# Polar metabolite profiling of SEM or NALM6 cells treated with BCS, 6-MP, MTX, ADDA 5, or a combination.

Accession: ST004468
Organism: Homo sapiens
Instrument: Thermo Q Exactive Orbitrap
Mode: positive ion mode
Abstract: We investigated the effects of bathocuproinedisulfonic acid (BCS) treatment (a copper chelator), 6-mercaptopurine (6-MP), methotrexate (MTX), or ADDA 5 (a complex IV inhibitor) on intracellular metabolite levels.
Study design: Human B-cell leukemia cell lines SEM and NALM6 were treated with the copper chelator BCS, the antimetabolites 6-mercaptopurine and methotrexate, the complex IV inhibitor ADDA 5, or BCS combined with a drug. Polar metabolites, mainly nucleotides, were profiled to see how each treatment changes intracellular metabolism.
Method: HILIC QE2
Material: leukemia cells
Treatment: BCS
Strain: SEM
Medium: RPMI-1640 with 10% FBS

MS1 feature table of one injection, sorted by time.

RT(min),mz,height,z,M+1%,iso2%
8.58,209.049,1.8e5,-,-,-
8.58,351.103,1.7e5,-,-,-
8.58,390.102,1.4e5,-,-,-
8.60,209.077,1.1e6,-,-,-
8.60,146.045,1.0e6,-,-,-
8.60,210.061,1.0e6,-,-,-
8.60,347.058,9.8e5,-,-,-
8.60,319.063,9.7e5,-,-,-
8.60,344.108,5.4e5,-,-,-
8.60,184.024,4.4e5,-,-,-
8.60,157.013,4.4e5,-,-,-
8.60,369.023,4.4e5,-,-,-
8.60,261.060,4.2e5,-,-,-
8.60,315.068,4.1e5,-,-,-
8.60,320.097,4.1e5,-,-,-
8.60,144.029,3.7e5,-,-,-
8.60,189.051,3.6e5,-,-,-
8.60,111.008,3.6e5,-,-,-
8.60,375.091,3.5e5,-,-,-
8.60,300.070,3.2e5,-,-,-
8.60,352.087,3.2e5,-,-,-
8.60,139.003,3.1e5,-,-,-
8.60,113.023,3.0e5,-,-,-
8.60,338.341,2.9e5,-,-,-
8.60,167.034,2.8e5,-,-,-
8.60,260.087,2.6e5,-,-,-
8.60,237.108,2.3e5,-,-,-
8.60,328.064,2.2e5,-,-,-
8.60,191.038,2.0e5,-,-,-
8.60,363.102,1.9e5,-,-,-
8.60,233.066,1.4e5,-,-,-
8.63,349.123,9.1e5,-,-,-
8.63,448.050,8.9e5,-,-,-
8.63,175.071,8.5e5,-,-,-
8.63,342.044,8.0e5,-,-,-
8.63,499.056,7.7e5,-,-,-
8.63,179.041,7.3e5,-,-,-
8.63,177.043,7.2e5,-,-,-
8.63,719.057,7.0e5,-,-,-
8.63,391.052,6.7e5,-,-,-
8.63,307.066,6.1e5,-,-,-
8.63,501.054,5.7e5,-,-,-
8.63,285.046,5.6e5,-,-,-
8.63,393.050,5.2e5,-,-,-
8.63,396.113,4.5e5,-,-,-
8.63,442.059,4.1e5,-,-,-
8.63,707.074,4.1e5,-,-,-
8.63,503.050,3.8e5,-,-,-
8.63,213.048,3.8e5,-,-,-
8.63,450.047,3.6e5,-,-,-
8.63,283.049,3.5e5,-,-,-
8.63,197.045,3.3e5,-,-,-
8.63,186.040,3.1e5,-,-,-
8.63,146.165,2.8e5,-,-,-
8.63,395.046,2.8e5,-,-,-
8.63,127.039,2.7e5,-,-,-
8.63,342.102,2.4e5,-,-,-
8.63,721.053,2.4e5,-,-,-
8.63,227.055,2.2e5,-,-,-
8.63,256.263,2.1e5,-,-,-
8.63,159.051,1.7e5,-,-,-
8.63,222.061,1.6e5,-,-,-
8.63,183.029,1.6e5,-,-,-
8.63,316.102,1.5e5,-,-,-
8.63,658.064,1.5e5,-,-,-
8.65,143.045,9.1e5,-,-,-
8.65,497.059,6.7e5,-,-,-
8.65,111.019,5.3e5,-,-,-
8.65,366.132,4.2e5,-,-,-
8.65,124.073,3.9e5,-,-,-
8.65,287.043,3.7e5,-,-,-
8.65,375.198,3.2e5,-,-,-
8.65,194.085,3.1e5,-,-,-
8.65,389.056,2.6e5,-,-,-
8.65,207.061,2.6e5,-,-,-
8.65,365.118,2.4e5,-,-,-
8.65,328.113,2.2e5,-,-,-
8.65,389.119,1.9e5,-,-,-
8.65,257.048,1.8e5,-,-,-
8.65,145.050,1.8e5,-,-,-
8.65,451.119,1.4e5,-,-,-
8.65,136.039,1.4e5,-,-,-
8.65,129.029,1.4e5,-,-,-
8.65,198.185,1.3e5,-,-,-
8.68,170.045,6.2e5,-,-,-
8.68,412.117,5.8e5,-,-,-
8.68,149.035,5.0e5,-,-,-
8.68,332.146,4.0e5,-,-,-
8.68,204.064,3.4e5,-,-,-
8.68,179.045,2.2e5,-,-,-
8.68,277.199,2.1e5,-,-,-
8.68,218.113,2.0e5,-,-,-
8.68,141.029,1.7e5,-,-,-
8.70,133.063,5.3e5,-,-,-
8.70,310.124,2.3e5,-,-,-
8.70,151.050,2.3e5,-,-,-
8.73,255.059,1.0e6,-,-,-
8.73,124.999,7.2e5,-,-,-
8.73,123.100,1.4e5,-,-,-
8.73,635.037,1.2e5,-,-,-
8.75,141.999,2.9e5,-,-,-
8.75,240.108,2.3e5,-,-,-
8.75,124.087,2.2e5,-,-,-
8.75,151.087,1.6e5,-,-,-
8.75,71.072,1.6e5,-,-,-
8.75,227.183,1.3e5,-,-,-
8.75,168.011,1.2e5,-,-,-
8.75,257.998,1.2e5,-,-,-
8.78,294.109,6.0e5,-,-,-
8.78,135.096,3.5e5,-,-,-
8.78,424.144,1.9e5,-,-,-
8.78,128.143,1.5e5,-,-,-
8.78,270.102,1.5e5,-,-,-
8.78,221.077,1.5e5,-,-,-
8.78,284.106,1.4e5,-,-,-
8.78,306.100,1.4e5,-,-,-
8.80,322.124,8.3e5,-,-,-
8.80,259.108,6.1e5,-,-,-
8.80,314.107,3.6e5,-,-,-
8.80,363.070,3.5e5,-,-,-
8.80,393.102,3.2e5,-,-,-
8.80,307.113,2.5e5,-,-,-
8.80,71.073,2.2e5,-,-,-
8.80,355.023,2.2e5,-,-,-
8.80,252.127,2.1e5,-,-,-
8.80,135.044,1.1e5,-,-,-
8.80,157.074,1.1e5,-,-,-
8.82,159.076,7.2e5,-,-,-
8.82,199.060,3.7e5,-,-,-
8.82,405.114,3.3e5,-,-,-
8.82,98.984,3.3e5,-,-,-
8.82,86.096,2.9e5,-,-,-
8.82,190.050,1.8e5,-,-,-
8.82,211.019,1.7e5,-,-,-
8.82,385.052,1.7e5,-,-,-
8.82,276.079,1.7e5,-,-,-
8.82,294.090,1.3e5,-,-,-
8.82,241.082,1.3e5,-,-,-
8.82,335.037,1.1e5,-,-,-
8.85,296.097,1.0e6,1,13,-
8.85,445.978,9.9e5,-,-,-
8.85,265.103,7.3e5,-,-,-
8.85,173.092,5.4e5,-,-,-
8.85,292.113,2.9e5,-,-,-
8.85,406.097,2.6e5,-,-,-
8.85,380.167,1.5e5,-,-,-
8.85,358.114,1.4e5,-,-,-
8.85,454.119,1.4e5,-,-,-
8.85,244.093,1.3e5,-,-,-
8.85,138.066,1.0e5,-,-,-
8.85,234.185,8.7e4,-,-,-
8.87,122.096,1.1e6,-,-,-
8.87,258.121,8.2e5,-,-,-
8.87,157.080,7.1e5,-,-,-
8.87,309.129,6.3e5,-,-,-
8.87,113.035,5.1e5,-,-,-
8.87,416.997,1.6e5,-,-,-
8.87,189.037,1.5e5,-,-,-
8.87,258.001,1.1e5,-,-,-
8.90,390.059,9.6e5,1,15,-
8.90,129.066,8.4e5,-,-,-
8.90,408.113,8.3e5,1,20,-
8.90,164.085,5.5e5,-,-,-
8.90,405.208,3.6e5,-,-,-
8.90,297.057,2.9e5,-,-,-
8.90,164.091,1.9e5,-,-,-
8.90,178.159,1.3e5,-,-,-
8.90,426.124,1.3e5,-,-,-
8.90,431.079,1.3e5,-,-,-
8.90,391.086,1.2e5,-,-,-
8.90,240.050,1.1e5,-,-,-
8.90,323.079,1.1e5,-,-,-
8.90,163.071,1.0e5,-,-,-
8.92,110.071,9.9e5,-,-,-
8.92,395.015,3.6e5,-,-,-
8.92,322.113,3.3e5,-,-,-
8.92,334.124,2.8e5,-,-,-
8.92,379.098,2.3e5,-,-,-
8.92,285.105,2.0e5,-,-,-
8.92,284.076,1.8e5,-,-,-
8.92,164.067,1.7e5,-,-,-
8.92,266.065,1.2e5,-,-,-
8.92,377.071,9.5e4,-,-,-
8.95,380.081,5.0e5,-,-,-
8.95,290.087,4.7e5,-,-,-
8.95,194.052,3.0e5,-,-,-
8.95,361.087,2.9e5,-,-,-
8.95,281.097,2.7e5,-,-,-
8.95,119.045,2.5e5,-,-,-
8.95,343.076,2.1e5,-,-,-
8.95,267.118,1.4e5,-,-,-
8.95,407.129,1.2e5,-,-,-
8.95,277.074,1.1e5,-,-,-
8.97,355.068,1.0e6,-,-,-
8.97,419.081,7.0e5,1,21,-
8.97,223.092,5.8e5,-,-,-
8.97,316.064,4.6e5,-,-,-
8.97,207.098,4.0e5,-,-,-
8.97,459.074,3.5e5,-,-,-
8.97,379.086,2.6e5,-,-,-
